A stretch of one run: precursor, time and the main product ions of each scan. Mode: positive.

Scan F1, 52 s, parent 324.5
324.5	100.00
306.5	54.00
292.4	37.79
130.2	35.40
85.1	34.94
160.3	22.80
74.1	19.04
146.2	18.18
274.4	14.18
97.1	13.93
127.2	13.12
87.1	12.00
116.2	10.10
88.2	9.48

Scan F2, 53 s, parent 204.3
138.2	100.00
126.2	57.62
84.1	44.92
144.2	44.73
96.1	20.51
98.2	18.91
168.2	10.60
186.3	10.08
97.1	9.91
60.1	8.11
204.3	8.07
204.3	6.84
109.1	6.30
204.3	5.86

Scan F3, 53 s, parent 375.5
375.5	100.00
331.5	15.28
316.4	8.12
310.4	4.78
360.5	4.56
244.3	4.00
311.4	3.72
256.4	3.70
257.4	3.45
342.5	3.29
375.5	3.21
358.5	3.20
138.2	3.11
315.4	2.93

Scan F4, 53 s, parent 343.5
343.5	100.00
297.4	10.39
328.5	9.35
85.1	8.36
297.4	7.86
255.4	6.12
283.4	5.84
145.2	5.44
97.1	5.08
282.4	5.00
163.2	4.74
87.1	4.61
310.4	4.52
127.2	3.82

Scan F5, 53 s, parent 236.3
236.4	100.00
138.2	63.72
126.2	53.71
84.1	31.86
236.4	29.49
144.2	25.22
186.3	16.48
204.3	15.56
236.4	14.06
168.2	13.06
96.1	12.02
98.2	10.88
236.3	8.42
58.1	8.01

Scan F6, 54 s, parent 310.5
310.5	100.00
292.4	63.67
310.5	34.03
278.4	30.49
130.2	29.44
74.1	23.17
274.4	19.56
116.2	18.62
260.4	17.48
87.1	13.94
158.2	12.37
135.2	10.62
146.2	9.70
161.3	9.64

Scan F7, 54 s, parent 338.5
338.5	100.00
160.3	38.92
174.3	25.00
338.5	19.93
320.5	17.92
74.1	17.33
338.5	17.16
118.2	14.51
306.5	14.28
88.2	14.18
192.3	13.48
85.1	12.92
98.2	10.99
144.2	10.75

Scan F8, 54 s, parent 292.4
292.4	100.00
292.4	64.01
292.4	23.24
130.2	15.89
173.5	13.40
292.5	11.72
274.4	10.77
74.1	9.11
98.2	7.56
116.2	7.50
251.3	7.48
126.2	7.14
260.4	6.72
255.4	6.64

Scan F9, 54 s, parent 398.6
204.3	100.00
138.2	89.06
126.2	79.54
186.3	53.66
173.5	35.23
168.2	33.50
398.6	30.74
144.2	27.64
237.2	19.60
190.3	18.81
97.1	18.36
317.3	18.04
85.1	17.55
84.1	16.10

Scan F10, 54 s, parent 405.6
405.6	100.00
405.6	81.64
387.5	49.17
259.4	48.75
245.4	20.46
174.3	15.16
357.5	14.65
126.2	13.77
365.5	13.05
354.5	10.06
372.5	10.02
170.2	9.99
342.5	9.72
223.3	9.58

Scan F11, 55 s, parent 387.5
387.5	100.00
267.3	57.13
145.2	47.58
85.1	44.92
127.2	42.92
155.2	36.94
159.2	32.32
347.3	30.08
173.5	28.64
173.2	27.88
163.2	24.68
177.3	24.57
97.1	22.96
295.4	22.28

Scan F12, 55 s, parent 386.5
169.2	100.00
155.2	72.12
111.2	51.51
386.5	50.59
85.1	48.61
87.1	46.51
173.2	35.86
99.1	29.03
129.2	28.88
97.1	28.12
127.2	26.98
146.8	26.66
295.4	25.73
173.5	21.98

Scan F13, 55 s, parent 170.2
128.2	100.00
111.2	70.07
83.1	66.80
115.1	58.25
84.1	38.79
110.2	33.20
82.1	30.69
170.3	28.12
55.1	23.43
129.1	22.83
170.3	21.33
86.1	19.48
170.2	16.03
56.0	14.98

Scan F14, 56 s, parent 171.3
171.3	100.00
97.1	91.11
72.1	89.06
130.1	68.12
89.2	57.08
55.1	34.40
120.1	33.57
148.2	32.10
79.1	28.39
111.2	26.03
83.2	21.37
171.3	16.09
153.2	14.00
84.1	13.39

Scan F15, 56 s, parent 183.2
85.0	100.00
118.1	47.78
97.2	45.92
125.2	39.04
84.1	36.99
144.2	36.47
167.3	33.81
111.2	30.40
117.1	29.93
93.2	26.22
79.1	25.95
107.2	25.63
149.2	21.73
55.1	20.73

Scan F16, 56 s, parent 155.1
114.1	100.00
73.0	92.87
91.0	79.54
132.1	63.77
109.1	16.93
114.2	13.93
155.1	10.06
155.3	6.98
95.1	5.42
67.1	5.34
73.1	4.46
95.1	3.82
155.2	3.73
127.2	3.68

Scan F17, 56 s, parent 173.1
91.0	100.00
150.1	99.56
132.1	73.34
132.1	73.19
99.1	68.55
114.1	37.55
109.0	28.96
73.0	24.61
56.0	20.45
115.1	20.20
173.3	16.72
91.0	16.54
67.1	16.42
150.1	14.66

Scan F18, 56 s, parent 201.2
132.1	100.00
150.1	61.04
178.2	23.13
160.1	21.15
123.2	14.78
186.3	13.99
116.1	13.10
173.2	12.94
201.3	12.93
95.2	12.76
81.2	11.08
151.2	9.93
114.1	9.44
134.1	8.65

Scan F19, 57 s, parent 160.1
132.1	100.00
114.1	51.56
116.1	28.03
57.0	23.66
73.0	22.33
150.1	21.35
160.3	19.14
91.0	15.84
74.1	12.62
160.2	10.83
60.1	10.23
101.2	8.41
86.1	8.07
100.2	7.78

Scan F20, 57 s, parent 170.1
115.1	100.00
128.2	82.23
83.1	69.78
111.2	57.71
129.1	55.18
84.1	38.55
56.0	34.38
170.3	29.13
97.1	25.68
110.2	25.10
82.1	22.18
55.1	20.85
147.1	20.41
170.3	17.86

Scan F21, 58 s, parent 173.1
150.1	100.00
91.0	89.36
132.1	86.18
150.1	51.61
132.1	40.72
99.1	39.60
115.1	35.86
114.1	35.23
73.0	28.86
173.2	26.81
91.0	23.82
56.0	22.35
109.0	20.28
67.1	13.89

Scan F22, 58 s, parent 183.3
114.1	100.00
132.1	17.85
142.1	17.04
57.0	16.37
73.0	11.05
91.0	8.61
160.1	7.27
119.1	6.84
123.2	6.10
98.1	5.19

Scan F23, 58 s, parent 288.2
227.1	100.00
283.2	31.32
255.1	22.62
209.1	14.20
265.1	10.40
173.5	9.20
250.2	7.69
225.2	7.45
237.1	6.43
181.1	6.30
208.2	6.27
239.4	6.10
224.2	3.67
232.1	3.60

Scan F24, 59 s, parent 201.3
132.1	100.00
116.1	42.14
160.1	28.47
150.1	18.93
114.1	12.70
123.2	8.69
178.2	8.61
81.2	6.83
95.2	6.36
201.3	5.41
151.2	5.17
134.1	5.00
57.0	4.73
186.3	4.59

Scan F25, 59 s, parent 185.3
85.0	100.00
118.1	65.23
117.1	46.83
125.2	44.21
167.3	39.16
97.2	34.25
79.1	27.56
67.1	27.42
107.2	26.95
121.2	22.17
149.2	21.45
111.2	20.85
121.1	20.19
55.1	19.43

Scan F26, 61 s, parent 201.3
132.1	100.00
116.1	44.97
160.1	31.05
150.1	20.39
114.1	11.66
178.2	7.10
123.2	6.11
201.3	5.40
81.2	5.33
102.2	5.32
95.2	5.26
134.1	5.01
57.0	4.77
151.2	4.16

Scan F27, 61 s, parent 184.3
184.3	100.00
152.2	85.06
114.1	72.95
184.3	57.42
124.2	51.22
115.1	37.57
142.2	35.23
184.3	33.72
125.2	29.13
57.0	28.12
110.2	27.34
115.1	23.02
166.3	20.94
96.2	17.35

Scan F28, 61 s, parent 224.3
114.1	100.00
142.1	53.03
224.4	38.75
160.1	22.78
93.2	17.42
132.1	16.75
165.2	11.29
57.0	8.56
224.4	8.05
98.1	7.52
121.2	6.30
224.3	6.21
156.1	5.13
73.0	5.09

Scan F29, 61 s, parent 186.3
128.2	100.00
111.2	52.34
84.1	48.17
83.1	39.84
85.1	28.47
60.1	28.05
170.2	26.83
110.2	26.12
86.1	21.63
152.2	21.40
126.2	20.41
82.1	18.97
114.2	15.61
100.2	15.58

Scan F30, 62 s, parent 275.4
275.4	100.00
260.4	17.70
200.3	14.31
275.4	8.15
138.2	4.85
229.3	4.50
167.2	4.20
227.3	3.77
213.3	3.69
211.3	3.21
126.2	2.94
146.2	2.73
212.3	2.14
152.2	2.13

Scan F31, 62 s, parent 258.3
244.3	100.00
184.3	94.43
258.4	67.24
213.3	42.94
258.4	21.94
185.3	19.75
212.3	16.53
223.3	13.44
173.5	10.15
170.2	8.91
151.2	8.59
70.1	8.29
258.4	6.97
199.3	6.46

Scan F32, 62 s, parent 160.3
132.1	100.00
114.1	92.53
84.1	86.33
101.2	76.66
160.3	68.99
86.1	68.26
74.1	57.52
59.1	55.81
72.1	39.40
98.2	36.30
100.2	36.08
56.1	30.96
82.1	30.59
57.0	29.35

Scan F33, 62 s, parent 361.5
361.5	100.00
269.4	20.29
328.5	9.06
296.4	6.15
346.5	5.16
268.4	4.46
244.3	3.87
184.3	2.53
315.4	2.38
270.4	2.03
297.4	1.90
331.5	1.87
293.4	1.75
287.4	1.64

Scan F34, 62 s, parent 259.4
259.4	100.00
244.3	27.42
184.3	26.17
213.3	11.02
185.3	5.46
223.3	5.45
212.3	3.63
259.4	2.12
151.2	2.02
170.2	1.74
199.3	1.67
163.2	1.62
214.3	1.62
208.3	1.52

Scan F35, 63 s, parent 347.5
347.5	100.00
255.4	10.96
211.3	6.66
288.4	6.59
314.4	5.92
269.4	4.65
270.4	4.01
332.5	3.88
186.3	3.76
317.4	2.91
282.4	2.72
244.3	2.68
229.3	2.39
254.3	2.37

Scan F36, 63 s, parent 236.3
138.2	100.00
126.2	65.38
144.2	36.16
84.1	33.81
186.3	22.31
204.3	20.74
168.2	18.54
236.4	17.31
98.2	12.93
96.1	12.78
97.1	6.10
60.1	5.87
236.4	5.51
109.1	5.13

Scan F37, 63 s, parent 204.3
138.2	100.00
126.2	46.70
84.1	39.31
144.2	38.87
96.1	18.37
98.2	15.54
168.2	10.79
186.3	8.77
97.1	8.30
60.1	6.87
204.3	6.26
109.1	6.02
69.1	5.41
204.3	5.06

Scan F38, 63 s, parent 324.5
324.5	100.00
146.2	66.50
292.4	65.48
306.5	62.60
130.2	58.64
74.1	31.59
85.1	28.47
160.3	28.20
87.1	23.17
274.4	23.03
324.5	20.89
116.2	20.87
84.1	14.67
98.2	14.48

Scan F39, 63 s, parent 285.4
285.4	100.00
197.3	19.64
270.4	17.49
239.3	15.08
252.4	13.78
225.3	11.88
224.3	10.09
239.4	8.04
226.4	5.19
253.4	2.95
195.3	2.41
138.2	2.05
267.4	1.86
285.4	1.56

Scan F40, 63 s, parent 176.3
84.1	100.00
116.2	41.63
144.2	27.88
56.1	23.18
176.3	7.81
159.2	6.37
158.2	5.92
144.2	4.14
74.1	4.03
98.2	3.96

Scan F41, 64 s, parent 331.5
331.5	100.00
316.4	21.59
256.4	19.43
257.4	15.34
285.4	8.44
149.2	8.24
129.2	6.80
99.1	4.52
209.3	4.50
173.5	3.96
271.4	2.96
295.4	2.94
331.6	2.93
225.3	2.85

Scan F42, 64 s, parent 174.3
114.2	100.00
174.2	84.33
84.1	49.68
156.2	45.87
97.1	38.35
174.3	31.03
126.2	30.22
98.2	29.27
174.3	29.27
55.1	23.60
69.1	22.30
115.2	21.62
116.2	19.98
96.1	17.42

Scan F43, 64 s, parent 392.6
149.2	100.00
150.2	45.19
392.6	44.95
392.6	31.27
160.3	20.69
173.5	20.46
375.5	16.50
170.2	14.12
246.3	12.34
392.5	12.25
71.2	11.05
167.2	10.11
110.2	10.06
375.5	9.41

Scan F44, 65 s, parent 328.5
265.1	100.00
209.1	55.76
99.1	35.47
237.1	32.32
87.1	27.10
247.1	24.89
227.1	24.39
328.5	20.79
97.1	19.79
85.1	17.87
283.2	16.52
182.3	14.43
75.1	13.12
115.2	13.09

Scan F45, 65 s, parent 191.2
65.1	100.00
99.1	36.74
93.1	36.67
129.1	28.64
191.2	9.80
73.1	6.26
83.1	5.36
111.2	5.25
63.1	5.15
191.3	3.14

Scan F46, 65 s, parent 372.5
141.2	100.00
75.1	89.26
85.1	48.14
155.2	39.23
111.2	23.29
129.2	23.28
83.1	18.35
87.1	16.64
127.2	16.36
147.2	14.59
173.2	14.07
97.1	14.06
99.1	13.02
159.2	12.85

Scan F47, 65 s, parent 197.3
65.1	100.00
93.1	39.36
99.1	34.35
129.1	33.25
197.3	21.29
114.1	14.05
179.3	9.51
197.3	8.72
73.0	8.58
73.1	6.53
137.2	5.58
115.1	5.35
123.2	5.13
91.0	4.96

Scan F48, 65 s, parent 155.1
114.1	100.00
73.0	95.75
91.0	84.81
132.1	65.19
109.1	18.20
155.1	8.17
95.1	7.98
114.2	7.09
95.1	6.27
155.2	5.08
67.1	4.31
155.2	3.63
155.3	3.33
127.2	3.27

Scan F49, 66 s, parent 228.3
228.3	100.00
168.3	81.74
122.2	49.76
80.1	22.56
150.2	20.41
88.1	18.57
126.2	18.48
228.4	17.97
95.2	14.69
210.3	11.53
228.5	9.78
228.3	9.33
120.1	7.65
108.2	7.12

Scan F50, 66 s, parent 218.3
138.2	100.00
126.2	47.29
84.1	34.99
218.3	33.40
177.1	33.13
99.1	30.69
98.2	30.64
144.2	29.88
96.1	23.79
115.1	18.13
218.4	14.77
168.2	11.55
218.3	11.18
140.2	11.01

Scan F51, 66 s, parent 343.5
343.5	100.00
297.4	11.68
297.4	8.73
328.5	8.03
283.4	7.51
255.4	7.32
310.4	6.62
282.4	6.10
253.4	4.02
247.4	2.96
311.4	2.68
284.4	2.31
265.4	1.99
251.4	1.82

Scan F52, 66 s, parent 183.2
114.1	100.00
142.1	18.43
57.0	17.03
132.1	16.93
73.0	11.44
91.0	8.51
160.1	6.76
98.1	5.62
183.3	4.48
123.2	4.26
119.1	3.81

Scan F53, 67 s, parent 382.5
138.2	100.00
204.3	95.95
186.3	64.26
126.2	46.26
144.2	44.63
168.2	31.96
98.2	12.27
190.3	11.28
382.6	10.48
84.1	9.63
205.3	7.92
96.1	7.09
139.2	5.97
111.2	5.91

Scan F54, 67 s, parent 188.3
85.1	100.00
111.2	67.24
128.2	54.05
83.1	50.24
60.1	45.95
72.1	29.93
146.2	27.51
84.1	27.42
86.1	22.69
129.2	22.05
110.2	19.32
188.3	18.86
55.1	18.85
188.3	17.44

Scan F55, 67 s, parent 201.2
132.1	100.00
116.1	39.55
160.1	30.35
150.1	18.84
114.1	13.28
178.2	8.04
123.2	7.65
70.1	7.48
95.2	6.23
81.2	5.33
151.2	5.12
201.3	4.97
57.0	4.18
134.1	3.97

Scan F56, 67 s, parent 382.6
138.2	100.00
204.3	88.57
186.3	61.62
144.2	40.21
126.2	40.11
168.2	30.47
190.3	10.96
98.2	8.87
382.6	7.62
84.1	7.24
205.3	6.98
111.2	6.83
96.1	6.48
139.2	6.32

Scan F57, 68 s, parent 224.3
114.1	100.00
142.1	53.32
160.1	23.17
132.1	18.38
224.4	17.16
224.4	13.35
98.1	9.19
57.0	8.07
73.0	6.45
93.2	6.16
165.2	4.50
91.0	4.17
224.3	3.39

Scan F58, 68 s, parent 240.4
240.4	100.00
240.4	35.13
240.4	22.02
240.4	10.61
145.1	10.53
130.1	10.17
158.1	9.67
240.3	5.65
114.1	5.51
222.4	4.79
180.3	4.71
155.2	4.59
222.3	4.30
223.3	4.16

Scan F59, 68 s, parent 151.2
89.1	100.00
151.3	14.07
151.2	12.43
87.1	11.55
123.2	10.28
98.6	7.50
151.2	7.04
151.2	5.48
95.2	5.31
96.1	4.93
105.2	4.74
114.1	4.42
67.1	4.04
81.2	3.67

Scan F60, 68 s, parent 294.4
294.5	100.00
262.4	66.80
294.4	36.16
294.4	31.91
84.2	26.54
244.4	26.46
276.4	14.54
132.1	14.32
294.5	13.59
128.2	12.27
134.2	8.87
111.2	8.57
85.1	8.07
184.3	7.37

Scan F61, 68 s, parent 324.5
292.4	100.00
324.5	76.37
130.2	60.21
324.5	38.21
87.1	27.20
146.2	24.23
324.5	14.25
98.2	13.89
274.4	13.73
84.1	13.33
74.1	12.74
260.4	12.05
324.5	10.82
293.4	10.53

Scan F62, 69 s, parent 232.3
232.4	100.00
111.2	67.29
98.2	65.43
140.2	57.23
126.2	37.67
84.1	35.25
83.1	33.25
232.3	32.01
150.1	27.03
168.1	25.63
232.3	24.01
85.1	19.13
232.4	18.07
172.3	17.05

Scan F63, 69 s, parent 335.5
335.5	100.00
335.6	76.71
162.3	73.68
304.5	38.67
335.5	31.62
335.5	24.48
303.5	18.33
144.2	12.63
317.5	11.94
194.3	10.41
304.4	10.36
110.2	10.12
138.2	9.44
124.2	8.48

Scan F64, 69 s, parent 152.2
152.2	100.00
152.3	51.32
124.2	45.87
99.6	35.30
134.2	31.03
88.1	30.35
110.2	27.61
79.1	15.14
152.3	14.70
106.2	12.02
116.1	10.34
111.2	10.05
83.1	9.84
89.1	8.77

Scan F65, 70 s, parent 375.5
332.5	100.00
317.4	50.34
311.4	35.79
173.5	32.28
138.2	30.20
257.4	28.34
361.5	24.93
316.4	20.97
343.5	19.92
258.4	18.66
312.4	15.67
284.4	14.32
331.5	13.71
245.4	11.70

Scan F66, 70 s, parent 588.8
588.8	100.00
293.4	73.73
570.8	17.00
361.5	16.86
294.4	15.06
204.3	12.54
343.5	12.44
173.5	8.84
138.2	7.07
571.8	7.06
146.8	6.06
224.3	5.89
166.3	5.05
362.5	4.95

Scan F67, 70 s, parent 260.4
260.4	100.00
214.3	29.98
152.2	23.85
182.3	14.84
224.3	12.87
154.2	12.46
160.3	8.15
200.3	7.71
164.2	7.43
136.2	6.30
186.3	6.24
122.2	6.15
212.3	5.07
94.2	5.03

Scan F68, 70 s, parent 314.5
149.2	100.00
127.2	88.04
314.5	85.06
229.3	82.76
265.4	81.84
314.5	58.15
115.2	54.88
97.1	52.73
85.1	45.61
173.5	35.13
133.2	31.93
211.3	31.47
73.1	26.81
103.1	24.50

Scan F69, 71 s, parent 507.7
507.7	100.00
361.5	35.64
362.5	8.26
347.5	4.17
269.4	3.96
346.5	2.94
330.5	2.88
328.5	2.85
235.3	2.20
293.4	2.20
194.3	2.16
110.2	2.08
126.2	1.97
173.5	1.93

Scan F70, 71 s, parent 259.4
214.3	100.00
152.2	74.90
182.3	50.20
224.3	45.97
116.2	35.25
154.2	33.50
160.3	24.62
164.2	24.38
200.3	24.38
259.4	22.36
242.3	20.46
186.3	19.08
136.2	18.77
94.2	17.49

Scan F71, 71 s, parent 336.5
162.3	100.00
336.5	61.38
304.5	51.95
336.5	45.19
336.5	21.01
144.2	16.56
126.2	14.73
336.5	9.19
336.4	7.15
173.5	7.07
96.1	6.59
89.1	6.26
85.1	5.88
319.4	5.83

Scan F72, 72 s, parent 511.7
511.7	100.00
493.7	35.21
287.4	21.26
494.7	16.83
215.3	15.22
199.3	13.18
233.3	12.38
131.2	12.29
261.4	11.78
217.3	11.33
181.2	10.88
173.5	10.49
97.1	8.98
85.1	8.70

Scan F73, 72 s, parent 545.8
286.4	100.00
260.4	34.64
287.4	22.01
173.5	8.59
261.4	5.55

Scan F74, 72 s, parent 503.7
503.7	100.00
173.5	10.59
429.6	9.48
259.4	6.30
85.1	4.52
471.7	4.42
299.5	4.01
97.1	3.12
127.2	2.89
145.2	2.84
111.2	2.73
129.2	2.72
244.3	2.42
430.6	2.12

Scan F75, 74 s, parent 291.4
291.5	100.00
291.4	93.51
193.3	62.89
169.3	51.90
232.3	51.37
179.3	47.31
249.4	31.47
211.3	31.15
173.5	26.37
291.5	23.84
181.3	20.31
137.2	18.40
291.4	16.83
250.3	16.58

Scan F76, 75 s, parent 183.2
114.1	100.00
142.1	18.63
132.1	17.25
57.0	14.60
73.0	10.16
91.0	9.20
160.1	7.00
98.1	5.14
123.2	4.26
119.1	4.09

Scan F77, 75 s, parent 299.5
299.5	100.00
252.4	15.04
225.3	12.81
224.3	11.94
253.4	11.29
284.4	10.61
255.4	8.20
239.4	6.87
185.3	2.61
193.3	2.38
138.2	1.95
267.4	1.87
299.5	1.75
138.2	1.62

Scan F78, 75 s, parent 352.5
174.3	100.00
352.5	44.58
352.5	40.38
98.2	27.64
74.1	22.55
160.3	22.23
88.2	19.52
118.2	19.24
142.2	17.61
116.2	14.78
320.5	13.02
335.5	11.84
132.2	11.00
352.5	10.22

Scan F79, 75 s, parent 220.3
220.4	100.00
188.3	25.44
128.2	20.50
110.2	17.15
220.3	11.96
146.2	11.92
174.3	11.25
60.1	10.94
170.2	10.81
202.3	9.27
88.2	9.06
86.1	8.18
220.4	7.20
84.1	7.19

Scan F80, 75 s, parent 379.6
250.3	100.00
232.3	88.13
379.5	27.93
251.3	14.48
233.3	11.80
379.6	9.32
217.3	7.55
126.2	5.91
71.2	5.79
138.2	5.65
200.3	5.39
105.1	5.36
160.3	5.31
188.3	4.62

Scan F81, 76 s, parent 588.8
588.8	100.00
293.4	69.58
294.4	13.16
570.8	12.85
343.5	8.47
361.5	6.84
571.8	5.66
233.3	5.60
173.5	4.68
224.3	3.96
246.3	3.94
204.3	3.87
204.3	3.10
555.8	2.56

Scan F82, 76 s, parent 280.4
280.4	100.00
280.5	42.53
280.4	17.71
280.4	13.43
280.4	11.26
248.4	6.40
262.4	5.76
263.4	4.26
221.2	3.72
234.4	3.45
220.3	3.43
111.2	3.21
216.4	3.13
83.1	3.12

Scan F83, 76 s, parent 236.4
220.3	100.00
197.3	88.33
220.4	76.22
220.4	76.07
123.2	65.87
178.3	54.54
165.3	43.75
117.2	41.38
192.3	36.21
192.3	34.59
179.3	32.52
161.3	29.27
164.3	27.81
178.3	27.44

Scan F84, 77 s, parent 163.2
105.1	100.00
163.2	43.33
163.2	25.98
118.2	25.10
140.2	15.77
163.3	15.38
95.1	14.28
163.2	12.34
163.3	8.51
57.1	8.41
91.1	7.16
145.2	6.79
105.2	6.77
79.1	6.22

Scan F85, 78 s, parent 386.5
155.2	100.00
173.2	38.53
85.1	28.17
169.2	18.49
111.2	17.88
127.2	15.98
113.1	14.84
87.1	14.70
99.1	13.90
83.1	12.55
191.2	11.94
173.5	10.72
187.2	8.17
129.2	7.95

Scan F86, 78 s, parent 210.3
210.3	100.00
210.4	43.36
195.3	31.96
126.2	7.53
192.3	4.32
57.1	3.85
173.5	3.66
210.3	3.63
154.2	3.52
146.2	3.46
210.4	3.41
192.3	3.17
150.2	2.57
150.3	2.07

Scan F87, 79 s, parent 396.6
138.2	100.00
168.2	48.61
218.3	40.65
126.2	37.50
173.5	24.65
98.2	18.26
170.2	16.76
396.6	16.26
379.5	15.00
396.5	14.67
200.3	14.17
396.6	14.10
186.3	14.01
146.3	11.82

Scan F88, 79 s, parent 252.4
252.4	100.00
252.4	24.15
252.4	15.89
252.4	10.98
234.3	5.59
234.4	3.72
192.3	3.67
126.1	3.26
173.5	3.04
220.3	2.93
132.1	2.64
206.3	2.62
252.3	2.60
101.2	2.57

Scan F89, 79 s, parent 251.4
251.4	100.00
251.4	46.26
251.4	35.03
161.3	28.25
123.2	27.54
59.1	21.86
233.3	20.15
101.2	19.63
189.3	13.83
251.4	6.77
233.4	6.73
233.3	4.68
251.3	3.95
193.3	3.83

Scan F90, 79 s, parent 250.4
250.4	100.00
250.4	35.64
250.4	32.89
232.3	32.74
204.3	10.85
138.2	10.17
105.1	10.10
161.3	9.26
218.3	9.20
250.3	8.73
233.3	7.76
232.3	6.44
101.2	6.08
232.4	5.55

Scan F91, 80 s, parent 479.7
204.3	100.00
138.2	94.82
186.3	51.86
168.2	41.16
126.2	26.37
144.2	21.04
173.5	9.30
462.6	9.03
479.7	8.48
205.3	7.11
98.2	7.09
146.3	6.74
276.4	6.68
84.1	6.14

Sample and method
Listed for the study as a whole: Synechococcus, environmental samples
MS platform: Orbitrap ID-X
Preparation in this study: Solid-phase extraction (PPL) of marine DOM and algal extracts; LC-MS/MS on Orbitrap ID-X, positive mode, data-dependent MS2.
Sample: method: Orbitrap ID-X, positive mode, MS2; extract: PPL solid-phase extraction
Project: DOM Interlab-LCMS 2021 - lab13
